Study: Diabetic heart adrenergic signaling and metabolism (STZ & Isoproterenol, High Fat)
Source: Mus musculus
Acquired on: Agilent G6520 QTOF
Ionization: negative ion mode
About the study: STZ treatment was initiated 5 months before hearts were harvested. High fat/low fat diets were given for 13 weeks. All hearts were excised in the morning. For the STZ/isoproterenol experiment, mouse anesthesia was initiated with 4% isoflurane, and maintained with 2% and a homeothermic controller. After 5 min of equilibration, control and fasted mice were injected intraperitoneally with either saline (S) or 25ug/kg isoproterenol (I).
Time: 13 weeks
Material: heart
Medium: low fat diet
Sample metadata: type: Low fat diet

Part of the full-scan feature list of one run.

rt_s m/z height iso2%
339 157.113 5.0e4 -
339 114.048 9.5e3 -
341 305.035 5.2e3 -
342 911.590 5.7e3 -
346 866.537 2.3e4 -
348 428.160 1.3e4 -
348 325.016 8.0e3 -
352 221.069 7.2e3 -
355 187.122 4.7e3 -
361 179.045 1.4e4 -
363 59.010 5.5e3 -
365 787.482 1.1e4 -
366 146.073 2.3e4 -
366 220.107 6.6e3 -
368 196.063 6.4e3 37
368 367.341 4.5e3 -
369 143.098 5.2e3 -
371 786.478 2.2e4 -
372 842.523 2.6e4 -
373 868.541 7.0e3 -
374 848.550 6.8e3 -
377 843.526 1.2e4 -
378 869.551 5.1e3 -
380 824.511 4.6e3 -
381 850.543 4.8e3 -
394 379.071 7.9e3 -
395 742.510 6.6e3 -
396 377.068 1.8e4 -
401 821.514 4.8e3 -
403 817.537 1.8e4 -
403 881.489 4.5e3 -
411 816.534 3.6e4 -
412 845.543 5.9e3 -
416 819.525 1.5e4 -
416 793.508 1.2e4 -
418 794.503 1.0e4 -
418 844.535 1.0e4 -
419 792.505 2.4e4 -
420 820.522 7.2e3 -
422 818.523 2.9e4 -
423 697.455 4.9e3 -
429 180.056 1.5e4 -
435 619.264 6.8e4 14
442 599.295 2.9e4 8
447 182.002 2.0e4 -
450 175.033 9.4e3 -
452 597.279 8.6e3 -
453 595.265 1.5e4 -
454 750.511 7.0e3 -
457 748.493 5.4e4 -
460 749.495 1.5e4 -
462 747.490 1.2e5 -
468 536.482 9.7e3 -
469 571.265 5.6e3 -
469 115.069 5.3e3 -
470 885.508 4.9e3 -
471 857.487 2.0e4 -
474 883.501 2.8e4 -
474 574.457 6.6e3 10
476 858.490 1.0e4 -
480 572.458 1.6e4 -
480 131.063 7.9e3 -
487 773.504 1.7e4 -
489 242.163 4.2e4 3
489 774.506 9.1e3 -
491 181.955 8.3e3 -
492 182.038 6.5e3 -
496 564.974 4.9e3 -
500 286.963 5.1e3 -
502 859.500 1.2e4 -
505 860.504 6.4e3 12
506 628.151 1.0e4 -
506 833.487 7.3e3 -
515 1023.980 6.4e3 -
520 117.048 1.2e4 -
523 624.041 4.5e4 -
523 500.032 1.9e4 -
524 501.027 2.8e4 -
524 1186.592 6.2e3 -
525 249.009 1.5e5 10
525 874.063 8.9e4 -
525 374.019 1.8e4 -
526 999.073 1.6e4 45
527 499.030 1.3e5 -
527 749.052 9.6e4 31
527 1198.581 5.2e3 -
528 123.999 3.1e6 5
528 876.060 3.3e4 -
528 1044.983 1.1e4 11
528 625.043 8.5e3 -
528 79.952 7.0e3 -
528 1061.580 4.6e3 -
528 1188.091 4.4e3 -
529 1124.085 1.5e4 -
529 626.038 1.2e4 -
529 106.973 5.7e3 -
529 753.046 5.3e3 -
531 1197.582 4.7e3 -
534 1023.052 5.7e3 -
535 1021.055 1.3e4 -
535 1146.065 8.3e3 -
537 896.044 2.9e4 39
539 771.033 4.4e4 33
539 190.043 5.7e3 -
540 646.022 1.5e4 -
540 957.565 1.4e4 24
540 396.001 9.8e3 -
541 521.012 6.2e4 20
542 1043.036 7.8e3 -
542 1168.047 4.5e3 58
543 918.024 1.2e4 38
544 793.014 2.3e4 32
544 668.003 6.6e3 26
545 166.007 1.7e4 -
545 1065.018 5.6e3 44
545 163.990 4.7e3 -
546 118.043 5.2e3 -
547 270.990 1.9e5 9
547 814.995 1.4e4 31
547 940.004 6.2e3 40
548 542.993 3.6e4 21
548 689.984 4.7e3 34
548 961.987 4.5e3 -
549 417.982 4.1e4 14
549 836.976 8.4e3 33
550 564.974 2.8e4 23
550 711.965 1.2e4 28
550 983.966 4.6e3 35
551 858.958 6.2e3 35
552 196.017 9.0e3 -
552 151.992 7.2e3 -
553 586.028 6.2e3 -
553 328.948 5.2e3 -
554 439.036 1.8e4 12
554 178.007 1.7e4 -
554 475.939 5.8e3 -
555 292.044 6.1e4 7
555 181.955 1.5e4 -
555 314.025 9.3e3 -
555 183.952 6.0e3 -
556 109.033 5.8e3 -
558 496.992 6.1e3 -
559 460.090 1.2e4 -
559 350.001 1.0e4 -
559 174.078 8.6e3 -
560 127.043 4.6e4 -
560 131.074 1.3e4 -
561 145.053 4.0e5 1
561 128.029 1.7e4 -
563 313.098 6.3e4 -
563 227.052 1.2e4 -
564 203.009 3.4e4 -
564 205.006 1.2e4 -
564 371.054 1.2e4 37
564 481.145 7.2e3 -
564 518.046 5.8e3 -
565 335.079 1.4e4 -
566 357.060 8.2e3 -
566 539.112 7.2e3 -
566 393.036 4.6e3 -
568 167.034 6.9e4 -
568 249.033 5.1e3 -
569 224.990 9.2e3 33
570 568.245 1.2e4 -
570 207.029 1.0e4 -
571 168.036 5.2e3 -
581 892.575 1.3e4 -
584 122.959 9.2e3 -
584 59.010 6.0e3 -
585 188.928 1.1e4 -
586 228.920 4.8e3 -
587 894.564 6.3e3 -
589 246.885 5.7e3 -
590 141.008 1.5e4 -
594 104.028 5.6e3 -
608 131.038 1.1e4 -
610 154.053 4.5e4 1
610 212.009 5.0e3 -
615 909.518 6.6e3 -
616 92.921 7.8e3 -
617 441.114 4.6e3 -
619 150.877 4.5e3 -
620 94.918 4.7e3 -
621 266.790 5.3e3 -
622 870.532 8.8e3 -
624 268.787 8.7e3 -
624 270.784 6.0e3 -
625 868.533 1.7e4 -
625 145.045 1.7e4 -
625 300.025 1.4e4 8
626 186.102 5.1e3 -
628 270.962 4.7e3 -
633 188.928 7.6e3 -
635 246.885 4.9e3 -
637 192.997 5.3e3 -
639 108.983 7.8e3 -
639 148.975 5.6e3 -
640 115.013 8.6e4 1
640 110.999 8.7e3 -
640 89.018 6.4e3 -
641 187.032 1.1e6 2
641 201.027 3.7e4 -
641 220.999 1.3e4 -
641 922.584 8.4e3 23
641 223.007 7.3e3 -
641 146.973 6.6e3 -
642 186.035 2.9e5 -
642 1009.991 3.6e4 6
642 114.017 2.2e4 -
642 293.019 5.8e3 8
642 129.009 4.5e3 -
643 171.017 7.2e3 -
652 122.959 6.4e3 -
652 965.967 6.1e3 -
658 322.062 1.6e4 8
658 254.067 4.8e3 44
659 218.091 2.2e5 2
659 146.073 1.4e4 -
659 445.181 7.0e3 -
659 276.048 4.6e3 41
660 438.152 6.0e3 -
661 239.102 4.5e3 -
665 309.098 3.2e4 7
670 128.027 5.0e4 1
670 150.008 4.7e3 -
675 762.479 2.1e4 -
675 469.081 6.5e3 -
682 893.577 7.2e3 -
687 788.494 1.2e4 -
688 173.093 1.0e4 -
690 217.071 1.2e4 -
699 763.482 9.9e3 -
709 151.017 1.6e5 1
709 108.013 9.0e3 -
711 225.087 1.8e4 -
731 279.038 7.8e3 -
731 381.067 6.1e3 -
732 135.021 7.1e4 2
743 245.030 2.6e4 7
748 108.894 4.7e3 -
751 145.089 2.2e4 -
752 286.046 1.1e4 7
767 59.010 8.8e3 -
769 220.875 9.9e3 -
775 885.517 1.1e4 -
781 154.909 5.4e3 -
785 236.849 1.3e4 -
790 886.520 6.4e3 -
797 324.078 9.4e3 3
825 167.011 2.0e4 -
833 225.941 5.0e3 -
833 243.907 4.7e3 -
834 169.976 3.3e4 7
834 154.002 1.3e4 -
834 378.921 6.9e3 -
834 362.946 6.0e3 16
835 303.009 2.7e4 9
835 287.035 1.0e4 5
835 340.965 6.2e3 17
836 132.022 2.5e5 1
836 114.996 1.5e4 3
836 114.012 7.6e3 -
837 392.936 8.9e3 -
838 317.024 4.6e4 9
838 301.051 1.8e4 -
838 354.980 1.5e4 16
838 376.960 8.8e3 -
838 339.005 8.5e3 -
842 146.037 8.0e5 1
842 128.027 1.1e5 -
842 102.049 1.0e5 1
842 129.027 8.7e3 -
843 331.039 1.1e5 9
843 315.065 4.1e4 -
843 368.993 4.0e4 17
843 353.020 2.7e4 -
843 390.974 1.9e4 -
844 168.017 2.6e4 -
844 406.949 1.9e4 23
844 375.001 6.7e3 -
844 575.978 5.6e3 -
844 185.990 5.5e3 -
845 183.991 6.0e4 -
845 203.993 4.7e3 33
847 257.921 5.2e3 -
848 239.955 6.0e3 83
858 236.848 6.6e3 -
861 220.875 6.5e3 -
864 428.008 6.6e3 -
865 540.031 6.4e3 -
883 138.932 5.0e3 -
902 239.021 8.0e3 -
923 445.033 2.0e4 4
938 182.048 4.9e3 -
939 344.016 8.0e3 -
939 328.042 6.4e3 -
939 272.075 4.7e3 -
940 306.062 8.1e4 7
941 168.033 7.1e3 -
977 140.003 8.8e3 -
1090 425.062 7.7e3 14
1100 172.947 8.8e3 -
1101 318.061 2.2e4 -
1102 232.912 2.0e4 -
1103 154.937 6.3e3 -
1104 286.897 7.1e3 -
1104 208.923 5.3e3 -
1111 224.011 4.6e4 6
1111 123.999 1.5e4 5
1120 613.115 8.1e3 9
1124 174.030 6.4e4 3
1124 130.042 1.3e4 -
1125 629.105 5.7e3 -
1127 606.049 4.9e4 6
1127 628.030 6.6e3 -
1130 399.081 4.6e4 7
1130 147.020 3.0e4 -
1130 129.011 9.5e3 -
1133 289.022 1.2e4 -
1134 187.086 5.4e3 -
1136 135.020 1.8e4 68
1136 349.006 4.9e3 -
1137 133.006 2.4e5 -
1137 275.008 1.1e5 3
1137 114.996 8.4e4 -
1137 159.001 4.9e3 -
1138 274.011 2.6e4 -
1138 279.021 1.1e4 -
1138 308.977 8.8e3 14
1139 71.009 1.8e4 -
1142 236.975 1.3e4 -
1150 314.950 8.2e3 -
1150 582.038 6.7e3 6
1151 560.058 5.5e4 5
1153 243.016 6.0e3 -
1154 229.000 8.9e4 -
1154 96.963 2.2e4 -
1154 270.953 7.7e3 -
1155 459.012 2.1e4 -
1155 138.971 1.3e4 -
1155 384.950 9.9e3 -
1155 306.974 6.7e3 -
1156 587.085 4.5e3 -
1157 401.008 3.4e4 -
1158 192.978 5.7e3 -
1158 78.953 4.4e3 -
1159 170.996 1.4e5 -
1159 343.004 3.4e4 -
1159 212.951 7.5e3 16
1159 300.035 4.7e3 -
1160 529.081 6.9e3 -
1161 784.121 4.0e4 9
1161 326.946 1.9e4 -
1161 248.970 7.4e3 -
1163 265.029 1.4e4 -
1163 431.017 1.2e4 -
1164 289.019 1.1e4 -
1165 316.965 4.6e3 -
1166 357.073 5.7e4 -
1166 489.022 1.4e4 6
1166 435.048 5.0e3 -
1167 259.009 1.5e5 2
1167 519.031 1.4e4 7
1167 210.990 8.6e3 -
1167 198.989 6.0e3 -
1169 382.084 3.5e4 4
1172 309.086 7.7e3 8
1172 356.975 5.3e3 -
1178 709.084 4.4e3 24
1179 322.030 7.2e3 -
1180 323.014 5.1e4 -
1181 305.054 1.4e4 -
1181 304.047 1.0e4 -
1182 611.122 1.9e5 14
1182 306.061 1.3e4 6
1183 633.102 2.1e4 18
1183 649.075 1.0e4 20
1186 288.933 5.9e3 -
1192 154.939 5.6e3 -
1193 232.912 1.9e4 -
1193 286.898 6.7e3 -
1201 383.993 7.3e3 -
1201 304.046 4.8e3 -
1202 368.021 1.7e4 -
1202 403.997 7.2e3 -
1203 346.040 4.8e5 2
1203 361.058 2.8e4 -
1203 424.015 1.6e4 -
1203 501.990 1.5e4 -
1203 406.000 9.2e3 9
1203 715.074 8.8e3 -
1203 210.989 4.6e3 -
1204 693.093 5.2e4 7
1204 134.038 7.1e3 -
1204 708.111 6.8e3 6
1206 558.042 3.0e4 6
1206 465.995 1.2e4 -
1207 444.014 4.3e4 -
1207 563.965 5.5e3 -
1210 112.930 3.2e4 -
